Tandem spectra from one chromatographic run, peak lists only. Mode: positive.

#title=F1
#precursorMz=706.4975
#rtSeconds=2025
# peak_mz	int
327.072	681
328.082	358
369.368	258
383.136	2318
384.149	528
439.199	4302
440.208	910
441.207	409
495.264	3394
496.265	1147
497.274	297
607.384	1439
608.388	637
609.384	203
663.449	10000
664.453	4370
665.458	1007
704.469	183
END

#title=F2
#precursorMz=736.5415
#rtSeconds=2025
# peak_mz	int
117.084	910
254.134	718
309.286	1174
311.334	1090
312.307	682
327.074	754
369.360	2072
383.138	2180
411.872	682
427.410	682
439.198	5244
495.266	5439
663.453	7271
664.455	2347
665.465	1102
733.542	2024
734.549	3726
736.538	10000
END

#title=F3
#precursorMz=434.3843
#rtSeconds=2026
# peak_mz	int
107.061	610
143.104	4204
256.230	695
262.142	627
279.190	610
280.202	746
291.200	695
300.258	644
306.234	881
308.236	847
311.284	966
341.265	729
378.312	1136
399.345	729
416.260	814
419.367	1305
432.362	5459
434.378	10000
END

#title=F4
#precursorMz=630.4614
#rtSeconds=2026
# peak_mz	int
130.176	262
271.198	366
281.167	280
283.179	262
359.191	268
415.243	530
415.342	335
429.346	323
485.361	341
486.317	262
499.364	457
611.477	402
612.476	542
613.454	268
617.409	335
627.513	566
628.581	554
630.461	10000
END

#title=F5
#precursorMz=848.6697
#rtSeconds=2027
# peak_mz	int
131.161	5356
186.235	8931
188.143	8213
311.342	10000
341.259	7319
355.061	6250
371.095	5894
443.321	5713
453.270	5356
459.269	7681
473.350	8569
527.361	5894
531.375	6787
539.390	7681
542.429	7500
622.400	6250
713.419	6787
848.676	5713
END

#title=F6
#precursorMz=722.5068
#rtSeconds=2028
# peak_mz	int
327.073	696
341.336	446
383.133	2294
384.139	940
439.200	4373
440.208	1448
441.202	473
495.261	4614
496.262	1725
551.327	282
607.378	1311
608.392	467
663.448	10000
663.684	277
664.451	4717
665.455	502
685.434	8906
686.428	908
END

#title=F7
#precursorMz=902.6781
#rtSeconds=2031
# peak_mz	int
111.117	10000
172.137	8115
283.299	7734
307.259	6792
311.326	4529
312.340	6416
325.278	9058
343.325	6040
415.243	7549
443.201	7925
512.235	8301
518.045	5850
560.437	6982
567.319	5850
661.051	4341
664.477	5659
804.256	5093
832.484	6416
END

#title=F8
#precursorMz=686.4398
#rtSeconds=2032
# peak_mz	int
300.198	155
301.274	157
341.360	218
386.151	155
397.264	210
441.198	241
443.333	171
497.265	244
539.440	152
665.446	150
666.469	367
667.495	541
668.504	147
671.487	530
683.762	213
684.333	234
684.553	813
686.438	10000
END

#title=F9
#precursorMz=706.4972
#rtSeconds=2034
# peak_mz	int
307.107	233
327.074	839
383.139	3210
384.141	654
385.142	274
439.202	5298
440.204	1747
441.193	222
495.263	4941
496.263	1702
497.279	214
551.329	543
607.387	1967
608.391	830
663.450	10000
664.453	4995
665.458	960
704.526	183
END

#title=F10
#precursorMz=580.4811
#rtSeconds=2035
# peak_mz	int
133.080	248
157.119	2075
158.124	378
283.166	245
289.202	433
301.273	741
311.328	271
313.306	382
369.378	263
395.261	997
451.362	396
545.485	571
561.505	348
563.478	663
564.456	252
578.555	474
578.663	374
580.473	10000
END

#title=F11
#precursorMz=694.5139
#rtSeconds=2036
# peak_mz	int
107.090	4208
117.087	5000
270.709	5082
291.219	6507
291.709	5320
309.270	10000
310.287	8096
311.289	5635
345.291	4365
385.321	4605
407.310	8018
487.340	5160
494.372	4683
581.411	4922
621.421	4605
663.426	5237
691.483	5320
692.473	9210
END

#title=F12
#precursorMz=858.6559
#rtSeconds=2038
# peak_mz	int
99.040	5601
111.116	4800
283.301	10000
288.202	6934
293.189	5200
295.236	5068
307.275	8398
312.780	7334
321.223	5068
399.367	7202
415.324	5732
473.139	5732
479.426	4934
483.332	4800
525.341	4800
663.487	4800
704.438	5469
852.172	6001
END

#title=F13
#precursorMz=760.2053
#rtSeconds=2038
# peak_mz	int
101.068	6870
102.125	7339
285.003	1598
299.055	2737
300.053	1107
355.071	3240
356.065	1213
371.100	10000
372.097	5166
373.095	1748
429.086	2009
430.088	845
445.114	1656
447.112	850
663.449	919
757.596	3057
758.603	3689
760.207	1620
END

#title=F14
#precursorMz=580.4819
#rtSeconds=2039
# peak_mz	int
95.082	550
107.096	408
127.106	434
157.118	3306
289.201	479
311.333	922
327.202	452
369.365	488
387.357	425
435.395	682
451.383	656
488.436	434
545.467	727
561.490	523
563.453	1028
577.507	479
578.561	2642
580.479	10000
END

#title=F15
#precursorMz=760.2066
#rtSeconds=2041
# peak_mz	int
101.069	2622
102.125	1581
281.047	1388
285.011	1500
299.062	4131
300.064	1737
355.068	3877
356.070	1664
357.060	665
359.024	786
371.099	10000
372.100	2791
373.094	2764
429.083	2006
445.116	1000
757.612	1375
758.600	1708
760.206	1814
END

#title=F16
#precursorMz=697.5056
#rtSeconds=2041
# peak_mz	int
115.076	1971
284.716	1884
291.215	5391
308.240	2145
309.277	10000
311.295	9854
349.267	2231
357.323	3943
387.257	3276
389.247	1971
390.263	2000
447.287	5361
473.351	2174
563.360	2000
621.416	3188
683.526	5684
694.525	4204
695.478	3884
END

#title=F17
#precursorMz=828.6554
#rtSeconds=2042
# peak_mz	int
105.069	7635
108.051	7453
109.061	7818
115.101	7453
318.766	10000
354.314	9635
425.860	7635
458.428	8182
459.130	6906
467.382	7271
484.401	6906
536.317	7271
539.372	7453
551.336	8906
632.516	8360
660.548	7818
797.597	9089
815.631	7635
END

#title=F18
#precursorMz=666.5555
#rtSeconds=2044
# peak_mz	int
145.124	6113
289.232	4336
311.294	2062
327.074	6694
361.293	2174
383.133	4199
384.139	2236
439.202	2236
440.192	3577
495.265	2634
551.315	3206
552.327	2869
607.396	5356
608.386	4163
609.399	1740
649.515	3838
663.449	7095
664.461	10000
END

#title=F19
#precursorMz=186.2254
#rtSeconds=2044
# peak_mz	int
106.891	3674
116.969	5898
130.160	10000
131.066	3760
131.156	5127
END

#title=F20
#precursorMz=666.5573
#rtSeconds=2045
# peak_mz	int
145.122	10000
289.238	6567
290.244	1913
327.074	3027
328.076	1869
361.295	2656
383.138	3257
433.348	2131
439.220	1935
440.210	1694
551.333	2559
552.319	1891
607.382	3901
608.395	4316
649.522	3093
650.521	2917
663.461	4961
664.466	5005
END

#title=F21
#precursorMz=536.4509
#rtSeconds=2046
# peak_mz	int
95.088	2106
107.090	3059
157.120	10000
268.216	1578
282.277	5657
289.211	2269
299.315	2269
301.252	2040
377.320	1578
395.224	1578
407.334	2139
408.354	1677
475.426	1842
489.429	2172
519.430	1974
524.720	1677
533.488	3980
534.499	6904
END

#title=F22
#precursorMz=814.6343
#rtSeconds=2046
# peak_mz	int
109.094	3474
127.105	2935
171.160	3653
301.261	6467
305.732	2814
307.257	10000
341.778	3234
369.372	4131
427.389	2694
435.290	2754
439.372	2754
465.874	2634
539.438	2935
663.815	3292
741.511	2694
798.626	5986
799.605	9581
800.632	4491
END

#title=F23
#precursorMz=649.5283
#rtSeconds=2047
# peak_mz	int
121.103	964
130.155	2617
291.232	1946
293.174	873
294.144	1400
296.188	1018
298.714	945
309.262	1327
315.271	964
349.253	873
368.282	818
369.347	1582
397.929	927
407.334	1672
616.484	873
631.488	909
646.588	1055
647.457	10000
END

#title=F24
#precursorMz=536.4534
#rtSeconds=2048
# peak_mz	int
95.083	1030
113.096	2686
136.948	605
157.123	10000
158.124	701
264.265	775
282.269	690
285.240	563
289.198	1157
301.275	1412
351.229	796
407.330	1858
408.329	658
501.423	626
519.425	955
533.431	1603
534.493	1985
536.459	9302
END

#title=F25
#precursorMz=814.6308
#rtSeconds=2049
# peak_mz	int
97.104	406
103.032	334
172.147	740
307.265	334
309.207	446
342.342	899
343.352	342
369.389	461
393.213	334
445.411	461
496.422	382
508.435	342
535.558	342
680.607	382
780.515	382
797.600	589
798.601	581
814.626	10000
END

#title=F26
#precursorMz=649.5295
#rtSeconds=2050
# peak_mz	int
102.136	3271
107.077	2624
130.171	2472
301.275	2814
307.255	2357
309.276	6767
333.289	2434
359.280	1977
389.326	3231
407.348	2966
408.351	1901
419.384	1863
463.305	1901
561.330	1977
614.497	2395
635.527	1825
646.493	4105
647.467	10000
END

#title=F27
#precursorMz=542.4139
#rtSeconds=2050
# peak_mz	int
124.089	274
283.172	268
285.251	250
309.287	310
327.193	1113
371.296	238
385.267	244
397.290	453
426.337	274
429.272	286
429.387	316
460.117	262
482.480	411
523.437	262
539.535	893
540.520	2220
540.906	411
542.416	10000
END

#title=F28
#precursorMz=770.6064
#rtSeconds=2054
# peak_mz	int
171.138	75
259.191	68
299.069	155
301.275	134
307.263	174
355.073	72
369.379	87
371.095	392
372.099	152
427.416	77
429.313	75
586.403	70
719.577	80
753.568	186
754.572	195
761.023	76
768.585	80
770.597	10000
END

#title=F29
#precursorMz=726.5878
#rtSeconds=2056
# peak_mz	int
117.089	3667
254.139	2459
311.317	4627
312.315	2918
341.335	2792
345.289	2835
349.780	2376
385.371	3500
485.326	3042
517.354	2750
679.464	2542
685.435	6169
710.556	3376
711.545	3127
723.567	3460
724.036	3460
724.594	10000
724.910	2626
END

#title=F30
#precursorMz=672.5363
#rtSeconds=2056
# peak_mz	int
121.087	511
311.334	482
335.256	453
338.342	1670
339.338	406
369.370	417
403.221	517
459.281	588
529.370	10000
530.375	2299
531.390	723
653.474	694
655.509	4902
656.519	1899
657.516	1259
670.421	588
670.546	423
672.539	9663
END

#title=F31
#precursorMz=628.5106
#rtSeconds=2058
# peak_mz	int
121.077	549
289.236	497
291.228	1019
292.242	671
301.271	549
359.211	505
407.318	479
415.255	653
417.379	975
485.343	10000
486.357	3022
487.358	488
611.490	3623
612.487	1263
613.477	488
625.463	549
626.480	1211
626.657	1716
END

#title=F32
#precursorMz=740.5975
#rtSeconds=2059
# peak_mz	int
117.093	5487
171.132	3602
259.144	2973
291.221	3258
305.247	3657
341.336	8001
360.239	3258
371.217	3773
401.323	3029
408.807	3258
471.100	4515
541.372	4344
560.489	4230
663.479	2857
679.448	3029
723.516	6118
737.536	4457
738.563	10000
END

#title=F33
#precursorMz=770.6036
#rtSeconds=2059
# peak_mz	int
133.084	143
171.135	203
294.209	141
342.340	164
371.107	210
372.099	266
378.290	194
419.219	134
423.312	146
451.432	136
753.570	146
754.622	162
755.597	141
756.592	213
765.779	266
767.527	280
768.575	1281
770.596	10000
END

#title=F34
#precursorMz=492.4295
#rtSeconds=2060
# peak_mz	int
107.081	973
113.091	951
130.164	1173
157.130	3804
168.078	973
302.261	996
320.154	1106
333.026	1283
333.212	929
363.312	1217
404.327	1084
421.323	1017
435.449	1372
459.408	1261
461.381	1084
475.391	1505
477.409	1017
490.433	10000
END

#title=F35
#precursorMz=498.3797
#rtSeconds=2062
# peak_mz	int
272.163	141
375.199	144
394.314	166
496.002	138
496.458	697
496.744	184
498.386	10000
END

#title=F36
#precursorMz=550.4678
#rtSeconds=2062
# peak_mz	int
157.109	916
235.970	594
283.172	928
296.340	743
297.321	656
298.345	10000
299.341	3241
351.246	619
421.363	841
430.426	656
533.447	1609
534.292	594
535.500	928
547.366	891
547.489	1658
547.878	606
548.363	1225
548.527	3181
END

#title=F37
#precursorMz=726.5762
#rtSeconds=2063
# peak_mz	int
109.100	56
127.112	80
171.136	284
301.267	66
303.211	85
341.338	108
347.247	56
541.351	64
542.367	55
685.434	50
709.556	255
710.542	161
711.556	116
712.555	78
723.515	123
724.540	140
726.568	10000
END

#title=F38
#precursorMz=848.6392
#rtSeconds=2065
# peak_mz	int
122.066	3696
271.275	3193
299.070	3613
314.727	3865
341.327	5713
347.320	4119
349.249	4622
370.365	5044
383.253	4453
397.228	3865
465.764	3445
475.425	4958
706.468	3782
708.485	3613
741.441	3445
761.818	4707
832.611	7061
848.650	10000
END

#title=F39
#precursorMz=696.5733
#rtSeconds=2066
# peak_mz	int
117.089	4949
273.188	7729
291.218	8101
302.200	3628
309.269	3526
311.301	4880
331.219	4374
369.377	4338
389.240	4101
447.292	8370
505.325	9017
563.375	5120
564.360	3188
621.408	5830
679.460	10000
683.526	3559
693.464	7933
694.522	7933
END

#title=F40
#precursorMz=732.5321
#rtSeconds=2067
# peak_mz	int
270.715	398
281.208	411
301.270	584
311.334	841
343.243	437
369.369	1837
373.009	392
427.427	1008
428.328	456
565.360	392
587.397	495
618.383	533
656.482	398
713.549	617
715.507	1413
729.570	2029
730.536	3550
732.538	10000
END

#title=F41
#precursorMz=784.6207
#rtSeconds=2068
# peak_mz	int
99.036	5354
109.097	4849
283.270	7882
291.215	4141
311.324	7777
312.336	7072
315.294	4748
369.370	10000
427.401	6669
431.442	4344
434.260	4243
449.373	5053
533.991	5558
609.418	4849
739.587	7577
767.563	6567
768.065	4446
781.515	6466
END

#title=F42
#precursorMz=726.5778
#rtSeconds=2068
# peak_mz	int
109.100	199
171.138	195
297.304	105
301.284	157
303.207	305
341.337	115
347.244	90
367.274	88
455.370	98
597.472	91
709.543	305
710.575	129
711.553	161
712.552	112
723.502	152
723.650	114
724.538	1047
726.570	10000
END

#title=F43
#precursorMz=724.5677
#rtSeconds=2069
# peak_mz	int
99.038	524
109.095	665
130.151	690
171.145	665
291.303	351
311.337	370
314.231	376
328.256	363
341.341	912
369.377	832
375.201	363
379.299	456
397.248	407
537.287	345
709.561	1282
711.564	481
721.514	10000
722.522	9819
END

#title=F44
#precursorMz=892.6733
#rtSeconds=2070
# peak_mz	int
111.075	2452
134.094	1949
224.250	2705
261.166	1887
291.218	2957
329.762	4087
341.340	10000
369.369	1949
397.369	2642
407.282	2452
411.863	2893
429.389	2139
550.459	3145
559.417	2327
590.406	3020
643.992	2201
751.643	3333
795.571	2075
END

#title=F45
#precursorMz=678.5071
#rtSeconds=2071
# peak_mz	int
117.097	421
127.068	307
262.190	303
287.142	605
303.205	274
311.321	425
369.362	671
383.136	430
441.359	440
647.530	307
661.593	317
662.453	364
663.459	643
664.471	293
675.495	307
676.530	591
676.760	336
678.497	10000
END

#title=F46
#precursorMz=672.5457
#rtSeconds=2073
# peak_mz	int
121.065	392
149.100	370
275.225	291
291.232	582
335.256	266
403.228	367
417.370	929
423.305	381
441.318	444
459.272	304
486.354	289
529.370	10000
530.378	2551
531.374	559
655.512	6904
656.519	2815
657.513	654
672.536	8765
END

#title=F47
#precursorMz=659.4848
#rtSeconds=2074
# peak_mz	int
126.081	1963
283.268	1963
309.184	2976
315.300	2147
327.201	1994
341.343	4970
397.244	2331
459.292	3803
483.407	1933
525.316	2608
547.326	2270
607.387	2362
641.489	6258
642.501	2761
653.399	2668
656.507	3006
657.487	10000
659.486	7300
END

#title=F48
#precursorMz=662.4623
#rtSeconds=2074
# peak_mz	int
107.078	4220
267.184	3810
333.177	5716
341.339	9730
353.200	3810
371.203	3675
377.211	4015
393.369	3403
399.402	3403
509.291	4627
513.361	5376
525.318	3608
552.500	3675
590.674	3470
607.397	7485
643.478	5171
659.516	7007
660.481	10000
END

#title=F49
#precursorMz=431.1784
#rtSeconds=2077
# peak_mz	int
264.182	190
273.158	210
286.202	178
292.205	190
351.193	277
361.272	178
385.104	281
388.127	190
391.058	202
400.118	570
401.118	563
415.151	4238
416.147	1708
416.338	182
417.141	428
417.281	206
429.319	2393
431.178	10000
END

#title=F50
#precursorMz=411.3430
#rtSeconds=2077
# peak_mz	int
95.080	192
105.050	114
107.044	149
241.751	90
242.198	118
297.180	137
358.272	114
364.175	98
371.160	1134
372.172	314
372.961	82
381.317	204
386.830	51
393.398	51
408.796	55
409.081	102
409.358	428
411.346	10000
END

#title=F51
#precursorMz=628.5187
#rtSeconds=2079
# peak_mz	int
121.062	723
135.085	172
283.260	283
291.240	577
292.237	522
335.258	716
359.206	1186
360.216	294
415.248	232
417.374	540
485.345	10000
486.351	3074
487.353	778
611.489	3608
612.485	2114
613.488	558
626.475	288
626.642	285
END

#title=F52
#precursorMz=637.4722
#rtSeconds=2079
# peak_mz	int
101.054	679
353.215	814
358.788	670
370.230	697
371.224	905
377.215	652
386.363	643
421.223	597
429.321	1339
434.253	634
603.529	634
617.425	706
620.509	670
623.494	1520
629.472	1177
634.474	10000
635.464	4343
637.471	2217
END

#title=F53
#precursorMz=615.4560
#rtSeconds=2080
# peak_mz	int
297.329	898
325.268	1219
336.248	1194
341.336	4070
353.212	1155
371.224	1181
385.368	834
415.258	2568
416.259	1194
421.243	1438
472.290	911
483.275	1104
557.441	1938
597.460	3452
598.467	1271
612.502	2529
613.467	6392
615.451	10000
END

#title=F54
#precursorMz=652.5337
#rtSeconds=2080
# peak_mz	int
101.067	484
103.038	1309
171.129	582
309.293	700
315.289	497
329.204	477
339.195	504
341.336	765
385.196	595
407.399	484
465.301	536
596.362	641
637.492	844
638.486	778
639.523	771
649.470	530
650.446	1125
652.528	10000
END

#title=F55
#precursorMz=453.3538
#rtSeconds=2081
# peak_mz	int
107.085	76
247.972	84
269.221	78
352.101	80
371.167	254
377.264	101
381.189	78
397.264	86
407.323	111
412.183	80
422.376	78
434.369	120
437.406	92
446.136	78
450.435	130
451.313	298
451.410	403
453.352	10000
END

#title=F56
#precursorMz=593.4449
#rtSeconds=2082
# peak_mz	int
133.082	5329
254.144	1628
303.136	1510
309.338	1840
309.694	2547
310.312	4436
341.341	2924
377.217	1628
385.354	3113
387.346	2193
450.288	1817
459.272	1533
547.330	4198
569.308	2430
577.754	1486
579.476	4458
590.444	9553
591.441	10000
END

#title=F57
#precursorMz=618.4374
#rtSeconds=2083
# peak_mz	int
117.090	1714
121.060	1651
274.168	1777
314.240	1682
342.330	2825
375.195	2001
387.369	1714
419.217	1810
421.242	2350
473.337	2001
479.260	1747
480.805	1936
569.300	2254
579.475	3081
613.323	2064
615.438	10000
616.562	5620
618.440	5269
END

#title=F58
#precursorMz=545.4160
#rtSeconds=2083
# peak_mz	int
272.141	231
291.116	175
291.226	188
301.249	183
310.063	349
360.274	183
383.324	183
388.695	214
399.285	336
403.241	301
404.783	258
412.204	227
531.287	218
531.437	192
542.415	367
542.546	436
543.455	1620
545.415	10000
END

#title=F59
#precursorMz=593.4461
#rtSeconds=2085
# peak_mz	int
117.092	2982
133.081	2180
297.310	2129
327.203	2631
341.335	6893
377.237	2079
385.359	4861
419.218	2230
421.221	2280
450.272	2681
459.280	3757
461.271	2531
485.270	1955
491.430	2005
559.500	2180
573.452	2655
590.441	10000
591.440	9748
END

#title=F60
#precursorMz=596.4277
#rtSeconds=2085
# peak_mz	int
111.111	3376
157.121	1763
265.177	2971
297.300	1444
301.263	2357
309.188	1720
310.328	1316
328.217	1401
341.347	2695
342.356	1550
351.198	1444
377.208	1910
386.297	1295
421.240	1910
461.264	1763
579.466	4119
593.570	1910
594.580	10000
END

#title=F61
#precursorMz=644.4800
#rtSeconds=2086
# peak_mz	int
124.115	154
133.078	184
251.180	159
301.272	236
459.281	173
460.282	247
468.377	305
499.352	591
500.357	407
566.229	173
627.465	657
628.436	324
630.459	157
640.257	168
641.516	357
642.502	409
642.971	214
644.479	10000
END

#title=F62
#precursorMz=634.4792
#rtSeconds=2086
# peak_mz	int
109.098	456
111.037	243
130.154	471
155.063	252
171.139	333
301.267	684
303.217	295
381.186	395
453.296	418
488.345	293
507.335	246
614.490	219
617.408	193
621.489	275
631.419	193
632.590	281
632.834	316
634.473	10000
END

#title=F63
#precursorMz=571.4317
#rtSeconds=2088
# peak_mz	int
133.086	5273
309.180	2061
327.198	3022
328.194	2197
341.338	2170
342.344	2335
353.217	2939
371.224	10000
372.232	2720
377.217	3076
385.370	3625
481.252	2886
547.319	2637
553.406	2417
568.564	8325
569.409	4395
569.573	7529
571.428	6675
END

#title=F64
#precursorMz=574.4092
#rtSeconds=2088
# peak_mz	int
109.099	6375
133.090	5784
298.327	2659
314.268	3207
333.186	3966
377.208	4347
378.199	2659
385.366	5443
398.269	2869
425.364	2574
427.299	2827
525.281	3671
545.380	2912
555.419	2447
569.354	2490
570.317	4685
571.449	6034
572.521	10000
END

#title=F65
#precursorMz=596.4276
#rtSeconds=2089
# peak_mz	int
283.172	2050
293.230	2050
300.298	1871
327.197	2482
341.338	2950
357.301	2050
371.159	2591
371.232	1978
377.233	4786
415.240	2518
421.241	2518
427.302	2806
459.267	1943
569.318	3633
579.487	3706
580.498	2195
593.577	2950
594.572	10000
END

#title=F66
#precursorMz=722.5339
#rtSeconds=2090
# peak_mz	int
133.079	3955
259.114	3271
331.173	7002
341.342	5047
347.164	4182
369.363	5137
399.376	6909
411.360	3999
595.372	7910
632.539	3091
635.404	7998
679.458	3999
707.606	3772
708.576	2999
718.665	2864
719.566	10000
720.549	5955
720.758	3455
END

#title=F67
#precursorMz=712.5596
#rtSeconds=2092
# peak_mz	int
121.063	779
133.083	457
273.218	490
289.250	857
291.220	592
341.337	379
379.266	367
417.371	567
447.263	567
529.367	845
573.397	10000
574.396	518
614.468	404
619.442	437
699.535	9219
700.542	1240
710.553	681
712.552	2847
END

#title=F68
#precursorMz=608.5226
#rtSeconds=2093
# peak_mz	int
102.128	3537
171.134	5547
307.276	4024
308.276	4329
309.275	5732
311.345	5547
369.374	3963
409.276	7379
429.314	4816
440.322	4876
441.314	5121
465.455	3476
531.379	8900
573.523	8721
591.529	5060
605.419	7926
606.412	10000
606.583	8353
END

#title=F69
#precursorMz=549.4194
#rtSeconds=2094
# peak_mz	int
97.095	2134
133.082	1483
283.168	3416
296.329	1504
298.346	8657
299.349	2296
309.205	2155
377.213	2357
385.359	3252
398.229	1687
417.245	1727
451.372	2134
459.274	4817
503.311	1788
533.433	1443
535.463	1890
546.426	10000
547.408	8433
END

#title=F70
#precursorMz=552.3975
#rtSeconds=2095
# peak_mz	int
133.086	410
254.130	182
283.173	440
298.346	494
301.203	195
327.206	227
353.213	203
417.744	227
421.222	467
427.303	239
429.307	219
473.348	652
499.373	219
515.341	188
523.266	251
525.295	431
535.460	305
550.622	10000
END

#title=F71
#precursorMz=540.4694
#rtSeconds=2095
# peak_mz	int
101.056	230
107.083	330
121.061	655
271.151	7910
272.167	415
282.285	226
291.222	614
335.251	470
397.295	10000
398.292	2009
399.293	357
426.409	271
521.478	596
522.450	262
523.432	605
525.447	320
537.601	253
538.523	1422
END

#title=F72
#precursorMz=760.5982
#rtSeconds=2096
# peak_mz	int
117.084	119
121.064	296
133.087	140
273.228	123
289.244	119
291.234	181
369.367	172
417.371	306
573.406	111
617.424	1920
618.426	903
619.425	258
743.563	2361
744.568	1073
745.559	309
757.621	371
758.605	177
760.590	10000
END

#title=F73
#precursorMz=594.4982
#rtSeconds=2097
# peak_mz	int
109.094	338
171.141	745
172.138	184
301.270	477
303.217	822
304.214	171
310.309	290
327.194	301
409.283	389
451.355	297
452.367	261
577.463	916
578.461	551
579.476	448
580.485	163
591.449	422
592.560	428
594.491	10000
END

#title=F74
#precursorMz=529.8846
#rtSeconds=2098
# peak_mz	int
97.096	4156
133.081	7833
283.167	5483
329.203	3675
333.179	3375
336.268	3494
355.220	4578
377.206	6388
384.238	3433
395.206	3494
398.254	3555
421.233	4156
469.382	5000
500.356	4399
507.284	5966
511.270	3375
525.279	10000
527.449	8973
END

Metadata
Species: Streptomyces
MS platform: micrOTOF-Q II
Insecticidal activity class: A
Medium: A1 liquid medium
Extract: ethyl acetate
Material: bacterial culture extract
Method: C18 reverse phase, ESI positive, micrOTOF-Q II
Dataset: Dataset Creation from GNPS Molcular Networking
